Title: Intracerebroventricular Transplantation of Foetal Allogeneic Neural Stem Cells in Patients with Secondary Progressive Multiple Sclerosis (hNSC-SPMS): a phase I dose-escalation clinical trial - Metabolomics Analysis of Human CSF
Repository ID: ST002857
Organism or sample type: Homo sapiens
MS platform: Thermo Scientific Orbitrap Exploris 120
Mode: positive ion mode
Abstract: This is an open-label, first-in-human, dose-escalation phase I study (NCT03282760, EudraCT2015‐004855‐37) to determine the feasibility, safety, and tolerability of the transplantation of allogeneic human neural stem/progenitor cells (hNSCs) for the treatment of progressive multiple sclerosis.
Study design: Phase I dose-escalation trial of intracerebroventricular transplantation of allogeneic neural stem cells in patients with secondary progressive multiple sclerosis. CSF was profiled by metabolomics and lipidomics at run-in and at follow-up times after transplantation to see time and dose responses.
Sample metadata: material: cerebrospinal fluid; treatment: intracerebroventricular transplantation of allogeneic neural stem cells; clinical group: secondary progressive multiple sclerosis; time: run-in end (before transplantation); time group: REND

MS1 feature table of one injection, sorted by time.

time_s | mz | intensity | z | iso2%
133 | 933.2260 | 5.6e4 | - | -
133 | 189.0916 | 5.5e4 | - | -
134 | 269.1723 | 3.7e5 | - | -
134 | 179.1066 | 2.8e5 | - | -
134 | 784.1863 | 2.1e5 | - | -
134 | 709.1478 | 1.7e5 | 1 | 41
134 | 99.0138 | 1.2e5 | - | -
134 | 408.3084 | 5.7e4 | - | -
134 | 196.1696 | 4.7e4 | - | -
134 | 305.1723 | 3.7e5 | - | -
134 | 137.1326 | 1.7e5 | - | -
134 | 303.1204 | 1.2e5 | - | -
134 | 785.1471 | 1.1e5 | 1 | 51
134 | 335.1829 | 6.4e4 | - | -
134 | 283.1905 | 5.2e4 | - | -
134 | 323.1466 | 3.8e5 | 1 | -
134 | 610.1845 | 9.3e4 | 1 | -
134 | 209.9460 | 7.5e4 | - | -
134 | 269.1385 | 7.2e4 | - | -
134 | 424.3034 | 5.8e4 | - | -
134 | 301.1647 | 5.4e4 | - | -
134 | 325.1623 | 4.8e4 | - | -
134 | 435.1779 | 1.5e5 | - | -
134 | 411.2718 | 1.2e5 | - | -
134 | 503.0870 | 5.9e4 | 1 | -
134 | 249.1850 | 4.8e4 | - | -
134 | 434.3057 | 4.7e4 | - | -
135 | 278.2091 | 7.5e5 | 1 | -
135 | 256.2271 | 6.2e5 | 1 | -
135 | 212.2009 | 5.3e5 | - | -
135 | 559.1316 | 3.4e5 | - | -
135 | 369.2612 | 2.9e5 | 1 | -
135 | 451.2093 | 2.3e5 | 1 | -
135 | 423.1991 | 2.0e5 | - | -
135 | 561.1282 | 8.8e4 | 1 | -
135 | 446.2537 | 6.3e4 | - | -
135 | 407.1830 | 4.3e5 | - | -
135 | 268.2271 | 3.7e5 | - | -
135 | 422.2878 | 9.1e4 | - | -
135 | 362.2667 | 5.8e4 | - | -
135 | 278.2478 | 7.2e5 | 1 | -
135 | 281.1384 | 1.7e5 | - | -
135 | 327.1779 | 1.0e5 | - | -
135 | 275.1254 | 9.7e4 | - | -
135 | 307.2243 | 9.5e4 | - | -
135 | 251.2006 | 5.8e4 | - | -
136 | 235.1329 | 2.0e5 | - | -
136 | 352.3211 | 1.4e5 | 1 | -
136 | 253.1798 | 9.9e4 | - | -
136 | 302.2091 | 8.9e4 | - | -
136 | 243.0839 | 7.5e4 | - | -
136 | 217.1621 | 5.7e4 | - | -
136 | 269.1748 | 6.2e5 | - | -
136 | 286.2013 | 5.2e5 | - | -
136 | 257.1148 | 4.4e5 | - | -
136 | 291.1567 | 3.8e5 | - | -
136 | 392.3136 | 2.1e5 | 1 | -
136 | 180.9898 | 1.8e5 | - | -
136 | 505.0870 | 1.5e5 | 1 | 25
136 | 140.0683 | 1.4e5 | - | -
136 | 371.3268 | 1.2e5 | - | -
136 | 275.1618 | 9.9e4 | - | -
136 | 440.8694 | 8.3e4 | - | -
136 | 207.0322 | 7.3e4 | - | -
136 | 393.3088 | 7.2e4 | - | -
136 | 138.9954 | 6.6e4 | - | -
136 | 809.5869 | 6.4e4 | - | -
136 | 558.1350 | 6.3e4 | - | -
136 | 811.6033 | 6.0e4 | - | -
136 | 234.1619 | 7.8e5 | 1 | 31
136 | 298.0817 | 7.5e5 | - | -
136 | 337.1047 | 7.2e5 | 1 | -
136 | 224.0633 | 7.2e5 | - | -
136 | 85.0762 | 5.9e5 | - | -
136 | 124.0871 | 5.2e5 | - | -
136 | 299.0618 | 5.2e5 | - | -
136 | 87.0918 | 3.5e5 | - | -
136 | 281.0512 | 2.8e5 | - | -
136 | 159.9692 | 2.6e5 | - | -
136 | 338.0739 | 2.3e5 | - | -
136 | 310.2354 | 2.2e5 | - | -
136 | 369.0123 | 1.9e5 | - | -
136 | 307.2479 | 1.9e5 | - | -
136 | 322.0778 | 1.9e5 | - | -
136 | 390.9944 | 1.7e5 | - | -
136 | 301.1386 | 1.5e5 | - | -
136 | 339.0719 | 1.4e5 | - | -
136 | 198.1852 | 1.4e5 | - | -
136 | 336.2509 | 1.4e5 | - | -
136 | 111.0919 | 1.3e5 | - | -
136 | 332.1196 | 1.2e5 | - | -
136 | 315.0930 | 1.2e5 | - | -
136 | 163.0978 | 1.0e5 | - | -
136 | 186.9810 | 9.7e4 | - | -
136 | 264.0902 | 9.4e4 | - | -
136 | 410.0156 | 8.9e4 | - | -
136 | 300.0607 | 8.6e4 | - | -
136 | 153.1135 | 8.6e4 | - | -
136 | 835.6673 | 8.0e4 | 1 | -
136 | 324.2745 | 7.8e4 | - | -
136 | 181.9883 | 7.4e4 | - | -
136 | 458.9817 | 7.4e4 | - | -
136 | 179.0927 | 7.4e4 | - | -
136 | 300.0782 | 6.8e4 | - | -
136 | 780.5519 | 6.7e4 | 1 | -
136 | 139.9633 | 5.3e4 | - | -
136 | 508.8567 | 5.2e4 | - | -
136 | 834.5994 | 5.2e4 | 1 | -
136 | 367.2456 | 7.4e5 | 1 | -
136 | 327.2531 | 1.5e5 | 1 | -
136 | 307.1880 | 1.2e5 | - | -
136 | 373.2561 | 8.9e4 | - | -
136 | 345.2636 | 4.5e4 | - | -
137 | 249.1825 | 5.7e5 | - | -
137 | 227.2005 | 1.9e5 | - | -
137 | 179.1542 | 1.2e5 | - | -
137 | 433.0474 | 1.2e5 | - | -
137 | 99.0138 | 1.1e5 | - | -
137 | 347.1829 | 8.5e4 | - | -
137 | 259.1669 | 7.8e4 | - | -
137 | 402.3579 | 7.7e4 | - | -
137 | 252.1200 | 5.5e4 | - | -
137 | 285.2036 | 5.1e5 | - | -
137 | 129.1275 | 1.1e5 | - | -
137 | 111.5220 | 8.3e4 | - | -
137 | 415.0369 | 6.9e4 | - | -
137 | 68.9935 | 5.2e4 | - | -
137 | 361.2326 | 3.8e5 | - | -
137 | 214.1260 | 2.7e5 | - | -
137 | 299.2581 | 2.4e5 | - | -
137 | 429.2199 | 1.5e5 | - | -
137 | 281.2475 | 1.4e5 | - | -
137 | 840.1578 | 6.2e4 | - | -
137 | 210.1852 | 5.9e4 | - | -
137 | 641.0677 | 5.7e4 | - | -
137 | 264.0353 | 5.5e5 | 2 | -
137 | 391.0912 | 4.1e5 | 1 | -
137 | 284.5486 | 2.4e5 | - | -
137 | 481.0606 | 1.8e5 | - | -
137 | 435.0550 | 1.8e5 | - | -
137 | 512.9980 | 7.5e4 | - | -
137 | 80.9479 | 6.1e4 | - | -
138 | 186.1852 | 6.7e5 | - | -
138 | 294.2428 | 5.0e5 | 1 | -
138 | 558.1348 | 4.8e5 | - | -
138 | 195.1016 | 2.9e5 | - | -
138 | 199.1693 | 2.2e5 | - | -
138 | 523.0977 | 1.9e5 | 1 | -
138 | 560.1316 | 1.8e5 | - | -
138 | 111.1170 | 1.1e5 | - | -
138 | 845.1132 | 6.8e4 | 1 | 63
138 | 182.0092 | 4.5e5 | - | -
138 | 350.3054 | 3.7e5 | 1 | -
138 | 88.5092 | 8.0e4 | - | -
138 | 299.0617 | 2.6e5 | - | -
138 | 244.2271 | 1.9e5 | - | -
138 | 225.0429 | 1.5e5 | - | -
138 | 281.0511 | 9.1e4 | - | -
138 | 322.0778 | 8.4e4 | - | -
138 | 917.1530 | 7.7e4 | 1 | 79
138 | 365.1935 | 6.2e4 | - | -
138 | 510.1677 | 6.1e4 | - | -
138 | 373.0805 | 6.1e4 | - | -
138 | 348.2510 | 5.3e4 | - | -
138 | 509.0740 | 4.7e5 | 1 | 19
138 | 315.0931 | 3.6e5 | - | -
138 | 355.0700 | 2.4e5 | 1 | -
138 | 491.0846 | 1.7e5 | - | -
138 | 912.1977 | 1.5e5 | 1 | 71
138 | 260.0181 | 1.4e5 | - | -
138 | 248.0589 | 1.2e5 | - | -
138 | 503.0661 | 1.2e5 | - | -
138 | 99.0139 | 1.1e5 | - | -
138 | 451.0927 | 4.6e4 | - | -
139 | 347.1830 | 3.0e5 | - | -
139 | 325.2010 | 2.6e5 | - | -
139 | 304.8943 | 1.5e5 | - | -
139 | 317.2088 | 8.5e4 | - | -
139 | 468.0844 | 7.5e4 | - | -
139 | 852.2298 | 6.6e4 | - | -
139 | 332.2215 | 6.1e4 | - | -
139 | 111.5220 | 6.0e4 | - | -
139 | 276.1594 | 5.9e5 | - | -
139 | 473.0400 | 2.6e5 | 1 | 14
139 | 80.0495 | 2.4e5 | - | -
139 | 451.0580 | 1.8e5 | 1 | -
139 | 324.3261 | 1.5e5 | 1 | -
139 | 857.1857 | 1.1e5 | 1 | -
139 | 253.1799 | 8.5e4 | - | -
139 | 139.9880 | 6.0e4 | - | -
139 | 149.0233 | 5.4e4 | - | -
139 | 270.2428 | 4.6e4 | - | -
139 | 406.2929 | 3.0e5 | 1 | -
139 | 435.2119 | 1.5e5 | - | -
139 | 292.2245 | 6.0e4 | - | -
140 | 289.1411 | 3.8e5 | - | -
140 | 485.1128 | 3.7e5 | 1 | -
140 | 404.2772 | 2.8e5 | 1 | -
140 | 304.2247 | 1.9e5 | - | -
140 | 364.2848 | 1.4e5 | 1 | -
